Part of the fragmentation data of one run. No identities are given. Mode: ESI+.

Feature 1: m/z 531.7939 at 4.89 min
• 126.0908, 0.12
• 127.0858, 0.07
• 132.0994, 0.13
• 155.0771, 0.26
• 167.1178, 0.07
• 169.1302, 0.10
• 173.1321, 0.06
• 183.1091, 0.32
• 183.1455, 0.27
• 187.1071, 0.32
• 197.1302, 0.09
• 211.1402, 0.20
• 212.0959, 0.07
• 215.1373, 1.00
• 216.1392, 0.10
• 219.1317, 0.21
• 229.1073, 0.07
• 229.1505, 0.34
• 230.1112, 0.10
• 244.1270, 0.20
• 254.1473, 0.08
• 255.1569, 0.07
• 256.1270, 0.12
• 257.1471, 0.08
• 284.1225, 0.58
• 285.1234, 0.11
• 288.1586, 0.09
• 300.1562, 0.07
• 308.1965, 0.13
• 369.2090, 0.14
• 391.2336, 0.09
• 397.2108, 0.22
• 409.2459, 0.18
• 410.2476, 0.10
• 426.2651, 0.11
• 440.2562, 0.08

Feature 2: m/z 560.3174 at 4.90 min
• 110.0687, 0.57
• 116.0683, 0.29
• 120.0780, 0.26
• 129.0978, 0.28
• 136.0723, 0.30
• 155.0784, 0.27
• 171.1469, 0.88
• 175.1060, 0.30
• 183.1456, 0.71
• 185.0882, 0.34
• 199.1050, 0.66
• 203.1016, 0.44
• 211.1437, 0.33
• 213.0840, 0.36
• 217.1315, 0.83
• 226.1149, 1.00
• 227.1014, 0.76
• 229.1150, 0.46
• 229.1541, 0.73
• 230.1098, 0.47
• 243.1326, 0.32
• 245.1272, 0.63
• 251.1485, 0.24
• 261.1266, 0.23
• 337.2181, 0.33
• 339.2028, 0.33
• 342.1783, 0.82
• 343.1797, 0.23
• 344.1808, 0.60
• 348.2016, 0.37
• 427.2714, 0.36
• 440.2503, 0.34
• 455.2662, 0.56
• 461.2837, 0.27
• 468.2340, 0.23
• 472.2883, 0.31

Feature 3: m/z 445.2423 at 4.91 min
• 119.0474, 0.03
• 120.0783, 0.08
• 127.0844, 0.14
• 136.0737, 1.00
• 137.0763, 0.09
• 155.0795, 0.37
• 156.0808, 0.03
• 183.1477, 0.06
• 217.1313, 0.57
• 218.1348, 0.08
• 226.1532, 0.02
• 229.1525, 0.80
• 230.1560, 0.09
• 233.1254, 0.03
• 235.1418, 0.30
• 236.1459, 0.03
• 240.1680, 0.02
• 245.1267, 0.37
• 246.1280, 0.06
• 247.1391, 0.02
• 252.1318, 0.04
• 254.1485, 0.04
• 261.1207, 0.04
• 263.1377, 0.08
• 269.1476, 0.02
• 270.1452, 0.02
• 286.1735, 0.22
• 287.1759, 0.04
• 302.1476, 0.06
• 337.2197, 0.04
• 360.1896, 0.03
• 371.2061, 0.04
• 383.2272, 0.19
• 384.2284, 0.05
• 399.2006, 0.15
• 400.2036, 0.03

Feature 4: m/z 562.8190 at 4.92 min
• 118.0839, 0.13
• 120.0782, 0.33
• 167.1163, 0.11
• 171.1471, 0.71
• 183.1096, 0.11
• 195.1102, 0.24
• 199.1063, 0.78
• 199.1416, 0.29
• 209.0899, 0.13
• 214.1368, 0.14
• 217.1314, 0.49
• 227.1004, 0.92
• 228.1040, 0.14
• 229.1167, 0.42
• 230.1141, 0.12
• 245.1257, 0.64
• 246.1304, 0.12
• 247.1295, 0.15
• 261.1584, 0.11
• 292.1620, 0.16
• 326.1696, 0.24
• 342.1802, 0.85
• 343.1815, 0.22
• 344.1809, 0.87
• 345.1822, 0.15
• 358.2099, 0.32
• 375.2344, 0.11
• 427.2686, 0.39
• 428.2703, 0.12
• 455.2626, 1.00
• 456.2663, 0.33
• 472.2902, 0.54
• 473.2906, 0.17
• 486.2683, 0.27
• 555.3270, 0.31
• 556.3270, 0.12

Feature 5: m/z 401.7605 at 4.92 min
• 86.0972, 0.03
• 110.0693, 0.43
• 116.0698, 0.04
• 136.0787, 0.04
• 138.0632, 0.10
• 166.0579, 0.39
• 167.0704, 0.04
• 178.1307, 0.17
• 179.1424, 0.03
• 183.1473, 0.25
• 190.1263, 0.03
• 193.1332, 0.03
• 206.1244, 0.06
• 211.1426, 0.19
• 223.1552, 0.47
• 224.1616, 0.07
• 229.1533, 0.33
• 230.1583, 0.04
• 233.1433, 0.07
• 234.1221, 0.24
• 235.1237, 0.07
• 245.1313, 0.04
• 251.1479, 1.00
• 252.1515, 0.12
• 261.1295, 0.17
• 279.1442, 0.16
• 308.1935, 0.03
• 324.2238, 0.04
• 330.1992, 0.03
• 346.2228, 0.03
• 347.2190, 0.03
• 348.2080, 0.03
• 364.2335, 0.30
• 365.2374, 0.11
• 376.1971, 0.26
• 377.1935, 0.03

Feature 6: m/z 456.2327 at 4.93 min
• 110.0704, 0.05
• 119.0463, 0.04
• 120.0771, 0.13
• 127.0835, 0.05
• 136.0731, 1.00
• 137.0752, 0.13
• 155.0813, 0.12
• 169.0960, 0.05
• 183.1519, 0.05
• 195.0726, 0.04
• 199.1046, 0.03
• 217.1298, 0.18
• 218.1312, 0.05
• 219.1431, 0.05
• 229.1509, 0.17
• 230.1442, 0.03
• 235.1399, 0.21
• 236.1442, 0.05
• 245.1265, 0.10
• 247.1414, 0.05
• 248.1358, 0.03
• 261.1282, 0.03
• 267.1052, 0.04
• 270.1278, 0.03
• 286.1691, 0.07
• 290.1061, 0.03
• 292.1251, 0.09
• 302.1407, 0.03
• 383.2267, 0.09
• 384.2422, 0.03
• 393.1861, 0.07
• 399.2036, 0.03
• 403.1941, 0.03
• 405.2017, 0.11
• 439.1920, 0.15
• 449.2145, 0.05

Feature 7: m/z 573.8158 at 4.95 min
• 118.0844, 0.11
• 120.0777, 0.23
• 126.0525, 0.10
• 167.1161, 0.10
• 171.1468, 0.92
• 172.1497, 0.10
• 195.1109, 0.20
• 199.1057, 0.58
• 199.1421, 0.30
• 217.1317, 0.44
• 227.1003, 0.75
• 229.1160, 0.25
• 245.1257, 0.45
• 246.1274, 0.10
• 247.1278, 0.13
• 292.1620, 0.16
• 326.1686, 0.15
• 342.1793, 0.56
• 343.1826, 0.15
• 344.1797, 0.73
• 345.1818, 0.14
• 358.2099, 0.19
• 425.2094, 0.14
• 426.2159, 0.33
• 426.7152, 0.16
• 427.2692, 0.25
• 455.2628, 0.78
• 456.2667, 0.22
• 472.2890, 0.37
• 473.2922, 0.12
• 474.7412, 1.00
• 475.2424, 0.46
• 475.7440, 0.21
• 486.2693, 0.18
• 555.3262, 0.22
• 566.2964, 0.12

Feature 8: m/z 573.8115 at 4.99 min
• 118.0839, 0.15
• 120.0791, 0.26
• 126.0528, 0.15
• 171.1466, 1.00
• 172.1500, 0.11
• 183.1111, 0.10
• 195.1110, 0.16
• 199.1058, 0.58
• 199.1422, 0.34
• 217.1308, 0.45
• 227.1009, 0.66
• 229.1169, 0.31
• 245.1259, 0.48
• 247.1272, 0.10
• 292.1635, 0.13
• 326.1706, 0.15
• 342.1793, 0.59
• 343.1832, 0.15
• 344.1800, 0.65
• 345.1838, 0.12
• 358.2084, 0.23
• 425.2121, 0.12
• 426.2163, 0.35
• 426.7205, 0.14
• 427.2716, 0.25
• 428.2723, 0.10
• 455.2628, 0.69
• 456.2659, 0.21
• 472.2891, 0.35
• 473.2930, 0.12
• 474.7422, 0.85
• 475.2442, 0.47
• 475.7465, 0.16
• 486.2691, 0.18
• 555.3274, 0.21
• 566.2963, 0.13

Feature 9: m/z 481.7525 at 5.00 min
• 103.0509, 0.06
• 120.0784, 1.00
• 121.0824, 0.10
• 143.1162, 0.11
• 169.1038, 0.03
• 171.1108, 0.04
• 183.1100, 0.08
• 197.1259, 0.05
• 199.1055, 0.38
• 200.1105, 0.05
• 217.1317, 0.62
• 218.1299, 0.04
• 219.1461, 0.04
• 223.1050, 0.23
• 223.1515, 0.07
• 225.1605, 0.04
• 226.1178, 0.06
• 227.1013, 0.70
• 228.1020, 0.07
• 229.1077, 0.05
• 229.1550, 0.08
• 244.1281, 0.07
• 245.1271, 0.39
• 246.1299, 0.08
• 268.1624, 0.08
• 298.1380, 0.04
• 298.1778, 0.08
• 316.1596, 0.06
• 326.1685, 0.18
• 327.1721, 0.04
• 374.1752, 0.07
• 387.2372, 0.04
• 397.2046, 0.04
• 471.2236, 0.14
• 472.2314, 0.05
• 473.2384, 0.04

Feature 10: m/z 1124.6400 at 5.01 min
• 199.1433, 0.02
• 229.1171, 0.02
• 296.1972, 0.02
• 342.1811, 0.10
• 343.1849, 0.03
• 344.1807, 0.13
• 359.2076, 0.02
• 427.2695, 0.03
• 454.2291, 0.05
• 455.2647, 0.14
• 456.2686, 0.04
• 472.2403, 0.11
• 472.2901, 0.05
• 473.2427, 0.03
• 486.2703, 0.04
• 554.3344, 0.02
• 555.3310, 0.05
• 583.3239, 0.46
• 584.3268, 0.15
• 585.3290, 0.05
• 653.4033, 0.09
• 654.4059, 0.04
• 682.3918, 0.06
• 683.3963, 0.02
• 753.4714, 0.02
• 781.4615, 0.54
• 782.4639, 0.25
• 783.4645, 0.06
• 809.4189, 0.02
• 829.4447, 0.02
• 909.4787, 0.03
• 926.4999, 1.00
• 927.5031, 0.50
• 928.5067, 0.14
• 929.5042, 0.02
• 1124.6392, 0.87

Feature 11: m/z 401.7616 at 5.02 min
• 110.0688, 0.30
• 116.0685, 0.06
• 120.0773, 0.03
• 136.0703, 0.04
• 138.0798, 0.03
• 166.0583, 0.42
• 167.0607, 0.04
• 178.1311, 0.12
• 183.1479, 0.10
• 197.1233, 0.03
• 207.1599, 0.05
• 211.1420, 0.16
• 212.1470, 0.03
• 221.0996, 0.18
• 223.1531, 0.32
• 224.1561, 0.05
• 229.1532, 0.35
• 233.1402, 0.10
• 234.1208, 0.14
• 249.0969, 0.15
• 251.1480, 1.00
• 252.1546, 0.13
• 261.1317, 0.18
• 279.1431, 0.09
• 287.1827, 0.04
• 291.2108, 0.03
• 300.1499, 0.04
• 318.2289, 0.04
• 319.2111, 0.04
• 346.2186, 0.05
• 362.1716, 0.06
• 364.2316, 0.46
• 365.2325, 0.05
• 376.2003, 0.20
• 377.1988, 0.04
• 392.2358, 0.03

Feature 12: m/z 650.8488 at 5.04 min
• 130.0460, 0.04
• 133.0577, 0.06
• 136.0741, 0.09
• 155.0801, 0.12
• 167.0798, 0.04
• 173.1264, 0.26
• 183.1470, 0.30
• 201.1215, 0.42
• 211.1426, 0.11
• 213.0847, 0.10
• 214.0882, 0.05
• 215.1353, 0.05
• 217.1322, 0.17
• 227.1035, 0.06
• 229.1534, 0.18
• 230.1113, 1.00
• 231.1142, 0.08
• 235.1438, 0.05
• 240.1697, 0.05
• 244.1273, 0.16
• 245.1279, 0.19
• 246.1313, 0.04
• 252.1340, 0.12
• 261.1179, 0.05
• 263.1370, 0.05
• 298.1700, 0.07
• 300.1891, 0.18
• 301.1913, 0.05
• 328.2224, 0.05
• 337.2223, 0.41
• 338.2218, 0.07
• 365.2162, 0.22
• 399.1980, 0.06
• 581.3506, 0.06
• 594.3203, 0.10
• 609.3416, 0.09

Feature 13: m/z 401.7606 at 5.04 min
• 86.0933, 0.11
• 110.0687, 0.44
• 116.0648, 0.05
• 136.0761, 0.10
• 165.0717, 0.05
• 166.0581, 0.27
• 167.0628, 0.06
• 176.0841, 0.05
• 178.1333, 0.15
• 183.1497, 0.14
• 190.1322, 0.06
• 211.1369, 0.18
• 221.0975, 0.17
• 223.1556, 0.44
• 224.1587, 0.06
• 229.1552, 0.41
• 230.1573, 0.09
• 233.1330, 0.13
• 234.1215, 0.52
• 235.1227, 0.05
• 235.1522, 0.05
• 249.1001, 0.26
• 250.1065, 0.07
• 251.1504, 1.00
• 252.1479, 0.08
• 261.1304, 0.06
• 262.1331, 0.05
• 279.1429, 0.19
• 283.1382, 0.05
• 291.2240, 0.05
• 334.1802, 0.11
• 346.2247, 0.08
• 362.1865, 0.17
• 364.2324, 0.38
• 365.2287, 0.05
• 376.1989, 0.17

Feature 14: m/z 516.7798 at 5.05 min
• 98.0177, 0.12
• 110.0686, 1.00
• 116.0697, 0.78
• 120.0771, 0.30
• 126.0529, 0.19
• 138.0660, 0.14
• 159.0533, 0.15
• 169.1316, 0.11
• 171.0766, 0.74
• 171.1541, 0.12
• 178.1291, 0.12
• 183.1538, 0.36
• 211.1389, 0.13
• 213.1070, 0.12
• 217.1212, 0.15
• 217.1508, 0.15
• 219.0784, 0.60
• 223.1600, 0.21
• 227.1208, 0.23
• 229.1292, 0.19
• 229.1601, 0.39
• 245.1066, 0.19
• 247.0845, 0.15
• 247.1189, 0.18
• 251.1462, 0.29
• 261.1297, 0.12
• 279.1488, 0.37
• 326.1869, 0.14
• 344.1021, 0.12
• 348.1916, 0.39
• 392.2172, 0.25
• 393.2341, 0.11
• 445.2612, 0.11
• 461.2618, 0.28
• 462.2782, 0.14
• 489.3182, 0.13

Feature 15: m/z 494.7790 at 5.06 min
• 110.0669, 0.33
• 116.0677, 0.30
• 120.0772, 0.36
• 127.0835, 0.12
• 132.0994, 0.10
• 136.0732, 0.80
• 138.1237, 0.10
• 155.0807, 0.51
• 171.1442, 0.50
• 172.1253, 0.10
• 173.1406, 0.13
• 183.1460, 0.36
• 199.1440, 0.18
• 211.1406, 0.24
• 213.0865, 0.11
• 217.1305, 0.93
• 226.1600, 0.11
• 227.1022, 0.15
• 229.1526, 1.00
• 230.1571, 0.10
• 235.1419, 0.13
• 245.1231, 0.24
• 246.1310, 0.19
• 252.1481, 0.11
• 261.1227, 0.18
• 263.1426, 0.14
• 269.1531, 0.12
• 286.1750, 0.16
• 287.1761, 0.11
• 302.1472, 0.11
• 337.2295, 0.27
• 360.1866, 0.11
• 365.2137, 0.22
• 383.2252, 0.32
• 399.2102, 0.19
• 433.1824, 0.10

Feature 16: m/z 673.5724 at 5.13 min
• 169.1354, 0.18
• 171.1233, 0.11
• 172.1278, 0.10
• 181.0983, 0.11
• 183.1348, 0.10
• 183.1593, 0.10
• 197.1480, 0.28
• 199.1016, 0.32
• 213.1099, 0.12
• 215.1350, 0.15
• 215.1575, 0.11
• 217.1271, 0.18
• 229.1745, 0.28
• 230.1205, 0.10
• 230.1413, 0.11
• 235.1676, 0.11
• 244.1440, 0.11
• 245.1096, 0.73
• 245.1337, 1.00
• 246.1112, 0.14
• 246.1397, 0.10
• 247.1337, 0.10
• 280.1898, 0.13
• 296.1877, 0.13
• 296.2109, 0.17
• 298.1739, 0.27
• 342.2003, 0.14
• 344.1844, 0.14
• 397.2503, 0.27
• 397.2816, 0.35
• 473.2713, 0.11
• 496.3073, 0.18
• 496.3578, 0.19
• 583.3106, 0.23
• 583.3866, 0.17
• 584.3762, 0.10

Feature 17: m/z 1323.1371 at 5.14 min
• 397.1584, 0.28
• 397.3696, 0.34
• 455.4162, 0.20
• 496.1743, 0.33
• 496.2346, 0.36
• 496.3047, 0.20
• 496.4548, 0.31
• 496.4891, 0.45
• 497.2133, 0.22
• 583.1804, 0.29
• 583.4410, 0.22
• 827.1998, 1.00
• 827.2899, 0.62
• 827.3650, 0.51
• 827.3998, 0.49
• 827.4807, 0.54
• 827.5212, 0.58
• 827.5983, 0.62
• 827.6632, 0.58
• 827.7198, 0.91
• 828.1980, 0.77
• 828.2842, 0.30
• 828.3538, 0.28
• 828.4501, 0.24
• 828.5294, 0.26
• 828.5811, 0.27
• 828.6765, 0.40
• 828.7219, 0.58
• 829.3086, 0.20
• 829.6873, 0.29
• 1078.5424, 0.25
• 1078.9675, 0.24
• 1079.0757, 0.20
• 1079.3438, 0.23

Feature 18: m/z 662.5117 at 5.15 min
• 120.0592, 0.09
• 169.1256, 0.09
• 185.1945, 0.10
• 197.1023, 0.08
• 197.1548, 0.09
• 199.1101, 0.10
• 199.1393, 0.10
• 229.1311, 0.16
• 229.1695, 0.10
• 229.1974, 0.12
• 245.0763, 0.94
• 245.1546, 1.00
• 246.1225, 0.11
• 296.1471, 0.09
• 298.1284, 0.17
• 298.1892, 0.13
• 298.2311, 0.15
• 342.1189, 0.10
• 342.1834, 0.09
• 342.2036, 0.10
• 342.2405, 0.16
• 397.1752, 0.21
• 397.2247, 0.13
• 397.2778, 0.16
• 397.3254, 0.19
• 455.1882, 0.15
• 455.2681, 0.09
• 455.3374, 0.16
• 496.2378, 0.13
• 496.3233, 0.13
• 496.3948, 0.17
• 555.3940, 0.08
• 583.2267, 0.15
• 583.2958, 0.14
• 583.3602, 0.09
• 583.4315, 0.18

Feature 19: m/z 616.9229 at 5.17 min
• 86.0991, 0.18
• 110.0685, 0.17
• 116.0718, 0.16
• 118.0842, 0.14
• 120.0737, 0.20
• 136.0759, 0.16
• 155.0825, 0.24
• 183.1592, 0.50
• 197.1382, 0.25
• 201.1242, 0.23
• 211.1420, 0.47
• 212.1034, 0.33
• 215.1170, 0.15
• 217.1415, 0.39
• 223.1457, 0.18
• 226.1265, 0.18
• 227.1019, 0.25
• 229.1553, 0.80
• 230.1243, 0.21
• 231.1278, 0.16
• 244.1221, 0.16
• 245.1178, 1.00
• 246.1287, 0.21
• 251.1565, 0.19
• 337.2149, 0.18
• 342.1587, 0.16
• 344.1663, 0.19
• 362.1515, 0.21
• 365.2189, 0.17
• 393.2765, 0.15
• 399.2036, 0.16
• 455.2452, 0.18
• 455.2850, 0.20
• 472.2794, 0.15
• 583.3056, 0.32
• 583.3379, 0.33

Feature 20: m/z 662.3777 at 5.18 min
• 110.0700, 0.15
• 169.1262, 0.21
• 169.1446, 0.24
• 183.1406, 0.13
• 185.1736, 0.23
• 197.1196, 0.14
• 197.1410, 0.16
• 199.1016, 0.13
• 211.1591, 0.16
• 213.1418, 0.12
• 213.1784, 0.15
• 217.1369, 0.14
• 217.1506, 0.13
• 227.1032, 0.18
• 229.1410, 0.43
• 229.1694, 0.46
• 230.0994, 0.13
• 230.1151, 0.14
• 244.1130, 0.24
• 244.1460, 0.27
• 245.0979, 0.79
• 245.1268, 1.00
• 246.1244, 0.13
• 251.1417, 0.13
• 297.1819, 0.12
• 298.1693, 0.20
• 342.2123, 0.15
• 397.2115, 0.23
• 397.2829, 0.12
• 407.2162, 0.13
• 455.2902, 0.12
• 476.2188, 0.19
• 476.2463, 0.19
• 496.3433, 0.13
• 583.2850, 0.19
• 583.3518, 0.22

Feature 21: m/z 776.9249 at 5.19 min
• 120.0809, 0.09
• 136.0765, 0.13
• 155.0769, 0.09
• 169.1304, 0.08
• 183.1499, 0.18
• 197.1244, 0.13
• 199.1054, 0.08
• 211.1415, 0.10
• 215.1373, 0.15
• 216.1405, 0.08
• 217.1282, 0.10
• 226.1176, 0.07
• 227.0997, 0.10
• 229.1532, 0.39
• 230.1140, 0.28
• 244.1248, 0.17
• 245.1124, 1.00
• 246.1155, 0.08
• 296.1960, 0.20
• 297.1997, 0.07
• 331.1581, 0.20
• 342.1838, 0.10
• 343.1862, 0.07
• 355.1591, 0.12
• 383.2214, 0.08
• 395.2652, 0.16
• 427.2733, 0.10
• 455.2580, 0.18
• 530.2975, 0.10
• 583.3256, 0.31
• 584.3307, 0.16
• 608.3455, 0.10
• 626.3394, 0.07
• 682.3890, 0.09
• 707.4078, 0.17
• 725.4220, 0.33

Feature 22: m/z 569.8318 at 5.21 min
• 120.0793, 0.32
• 136.0738, 0.15
• 147.0761, 0.16
• 167.1149, 0.14
• 171.1510, 0.24
• 183.1502, 0.26
• 185.1640, 0.49
• 186.1666, 0.11
• 195.1095, 0.28
• 197.1273, 0.11
• 199.1062, 0.30
• 199.1436, 0.11
• 209.0958, 0.10
• 211.1423, 0.22
• 213.1593, 0.38
• 217.1317, 0.24
• 227.1006, 0.35
• 229.1539, 0.23
• 242.1474, 0.14
• 243.1368, 0.12
• 244.1303, 0.29
• 245.1147, 1.00
• 246.1194, 0.15
• 310.2058, 0.11
• 342.1800, 0.42
• 343.1779, 0.11
• 355.1621, 0.10
• 358.1979, 0.30
• 359.2011, 0.12
• 427.2664, 0.27
• 455.2648, 0.59
• 456.2624, 0.16
• 472.2916, 0.21
• 486.2760, 0.23
• 555.3228, 0.13
• 556.3286, 0.10

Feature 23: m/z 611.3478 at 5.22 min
• 110.0675, 0.11
• 120.0773, 0.18
• 136.0741, 0.20
• 155.0790, 0.09
• 169.1326, 0.18
• 171.1468, 0.18
• 181.0994, 0.08
• 183.1489, 0.22
• 197.1268, 0.30
• 201.1221, 0.18
• 211.1404, 0.14
• 212.1048, 0.12
• 215.1407, 0.12
• 217.1335, 0.17
• 223.1506, 0.14
• 227.1027, 0.21
• 229.1178, 0.09
• 229.1554, 0.21
• 230.1136, 0.16
• 244.1282, 0.08
• 245.1134, 1.00
• 246.1153, 0.23
• 251.1464, 0.11
• 252.1387, 0.08
• 263.1382, 0.12
• 296.1950, 0.25
• 342.1766, 0.33
• 343.1863, 0.08
• 344.1806, 0.18
• 358.2050, 0.08
• 395.2635, 0.17
• 427.2732, 0.09
• 455.2664, 0.21
• 461.2880, 0.12
• 472.3087, 0.09
• 583.3210, 0.21

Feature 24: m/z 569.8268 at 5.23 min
• 86.0928, 0.09
• 120.0778, 0.39
• 126.0507, 0.12
• 167.1137, 0.10
• 171.1451, 0.42
• 183.1469, 0.16
• 185.1623, 0.31
• 195.1118, 0.25
• 197.1263, 0.17
• 199.1039, 0.26
• 209.0896, 0.13
• 211.1400, 0.15
• 213.1575, 0.26
• 217.1312, 0.50
• 223.1525, 0.09
• 227.0988, 0.37
• 229.1527, 0.24
• 242.1475, 0.13
• 243.1293, 0.20
• 244.1279, 0.15
• 245.1134, 1.00
• 246.1137, 0.13
• 261.1508, 0.12
• 314.1826, 0.08
• 342.1776, 0.66
• 343.1795, 0.10
• 358.1983, 0.34
• 359.2052, 0.09
• 375.2364, 0.10
• 427.2693, 0.24
• 455.2624, 0.46
• 456.2640, 0.16
• 472.2867, 0.30
• 473.2858, 0.12
• 486.2686, 0.13
• 555.3279, 0.19

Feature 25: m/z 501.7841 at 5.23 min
• 110.0684, 0.15
• 120.0783, 0.08
• 127.0871, 0.10
• 136.0734, 0.37
• 155.0793, 0.26
• 167.0786, 0.05
• 183.1459, 0.14
• 185.1611, 0.44
• 197.1253, 0.05
• 211.1415, 0.17
• 213.1569, 0.25
• 214.1599, 0.07
• 217.1303, 0.50
• 218.1342, 0.08
• 223.1496, 0.07
• 229.1532, 1.00
• 230.1551, 0.12
• 233.1251, 0.09
• 234.1238, 0.06
• 240.1691, 0.07
• 245.1270, 0.28
• 251.1432, 0.05
• 261.1218, 0.15
• 268.1631, 0.06
• 270.1386, 0.04
• 286.1724, 0.20
• 302.1452, 0.07
• 337.2215, 0.05
• 342.1762, 0.05
• 348.2029, 0.04
• 358.2108, 0.11
• 383.2279, 0.26
• 384.2292, 0.06
• 390.1761, 0.04
• 399.1982, 0.13
• 461.2874, 0.06

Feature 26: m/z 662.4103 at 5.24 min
• 110.0692, 0.06
• 147.0728, 0.17
• 169.1320, 0.07
• 183.1458, 0.07
• 185.1598, 0.05
• 195.1107, 0.03
• 197.1257, 0.04
• 201.1210, 0.03
• 211.1427, 0.15
• 213.1588, 0.03
• 217.1319, 0.04
• 223.1531, 0.11
• 227.0995, 0.11
• 229.1520, 0.20
• 230.1085, 0.04
• 230.1543, 0.02
• 244.1266, 1.00
• 245.1234, 0.16
• 251.1478, 0.12
• 261.1293, 0.03
• 282.2196, 0.04
• 298.1798, 0.03
• 310.2097, 0.09
• 342.1817, 0.04
• 365.2191, 0.02
• 397.2379, 0.03
• 421.2766, 0.05
• 423.2963, 0.03
• 433.2928, 0.03
• 440.2467, 0.03
• 461.2819, 0.07
• 472.2796, 0.03
• 520.3494, 0.05
• 583.3295, 0.05
• 622.0300, 0.03
• 633.4318, 0.04

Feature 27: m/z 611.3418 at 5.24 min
• 120.0777, 0.15
• 169.1312, 0.16
• 171.1453, 0.32
• 173.1285, 0.10
• 183.1464, 0.26
• 197.1253, 0.35
• 199.1058, 0.32
• 199.1423, 0.54
• 201.1218, 0.15
• 211.1396, 0.17
• 217.1302, 0.23
• 227.1004, 0.65
• 228.1024, 0.08
• 229.1157, 0.22
• 229.1531, 0.15
• 230.1119, 0.18
• 245.1122, 1.00
• 246.1133, 0.16
• 292.1658, 0.12
• 296.1934, 0.32
• 298.2091, 0.12
• 314.1842, 0.09
• 337.2238, 0.11
• 342.1794, 0.54
• 343.1845, 0.09
• 344.1798, 0.51
• 345.1801, 0.12
• 358.2095, 0.11
• 395.2658, 0.17
• 427.2668, 0.26
• 455.2598, 0.42
• 456.2669, 0.12
• 472.2859, 0.27
• 555.3226, 0.21
• 583.3184, 0.58
• 584.3278, 0.29

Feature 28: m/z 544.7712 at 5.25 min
• 110.0685, 0.49
• 116.0681, 1.00
• 120.0775, 0.21
• 127.0838, 0.46
• 136.0752, 0.14
• 141.1023, 0.12
• 155.0791, 0.80
• 183.1488, 0.36
• 211.1045, 0.80
• 211.1434, 0.29
• 212.1030, 0.19
• 217.1315, 0.25
• 223.1534, 0.14
• 228.1688, 0.20
• 229.1194, 0.13
• 229.1522, 0.40
• 230.1137, 0.13
• 233.1272, 0.41
• 243.1040, 0.12
• 244.0911, 0.26
• 245.1252, 0.17
• 251.1471, 0.24
• 261.1273, 0.13
• 279.1428, 0.31
• 302.1467, 0.15
• 325.1496, 0.37
• 342.1693, 0.23
• 343.1584, 0.23
• 348.2015, 0.65
• 392.2232, 0.33
• 436.1839, 0.12
• 453.2067, 0.39
• 454.1928, 0.38
• 455.2009, 0.13
• 461.2872, 0.24
• 462.2901, 0.12

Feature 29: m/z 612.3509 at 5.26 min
• 120.0773, 0.15
• 171.1463, 0.70
• 183.1103, 0.07
• 195.1095, 0.09
• 197.1266, 0.14
• 199.1047, 0.48
• 199.1415, 1.00
• 200.1082, 0.07
• 200.1445, 0.12
• 209.0902, 0.09
• 217.1304, 0.19
• 227.0993, 0.55
• 228.1037, 0.07
• 229.1153, 0.29
• 245.1201, 0.35
• 247.1246, 0.11
• 296.1930, 0.07
• 298.2095, 0.07
• 326.1683, 0.09
• 342.1779, 0.42
• 343.1827, 0.08
• 344.1785, 0.81
• 345.1813, 0.16
• 358.2101, 0.11
• 395.2646, 0.07
• 427.2670, 0.19
• 454.2268, 0.08
• 455.2624, 0.44
• 456.2652, 0.11
• 472.2878, 0.20
• 473.2901, 0.07
• 486.2684, 0.15
• 554.3283, 0.07
• 555.3248, 0.18
• 583.3183, 0.75
• 584.3220, 0.25

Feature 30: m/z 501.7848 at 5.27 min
• 86.0938, 0.04
• 120.0773, 0.15
• 127.0838, 0.05
• 136.0736, 0.43
• 155.0779, 0.27
• 183.0759, 0.04
• 183.1472, 0.08
• 185.1634, 0.47
• 186.1683, 0.07
• 211.1405, 0.05
• 213.1577, 0.21
• 217.1303, 0.55
• 218.1331, 0.07
• 229.1511, 1.00
• 230.1551, 0.07
• 233.1284, 0.12
• 235.1421, 0.06
• 240.1679, 0.04
• 245.1268, 0.32
• 246.1271, 0.05
• 261.1209, 0.15
• 268.1612, 0.06
• 284.1400, 0.04
• 286.1748, 0.23
• 302.1481, 0.05
• 310.2071, 0.04
• 337.2162, 0.04
• 342.1794, 0.03
• 358.2036, 0.05
• 371.2113, 0.05
• 376.2204, 0.05
• 380.1945, 0.04
• 383.2242, 0.28
• 384.2279, 0.04
• 399.1997, 0.10
• 408.1842, 0.07

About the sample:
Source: Staphylococcus aureus
MS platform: impact
Strain: LAC
Time: 0.5 h
Method: positive polarity, MS2
Medium: CA-MHB
Data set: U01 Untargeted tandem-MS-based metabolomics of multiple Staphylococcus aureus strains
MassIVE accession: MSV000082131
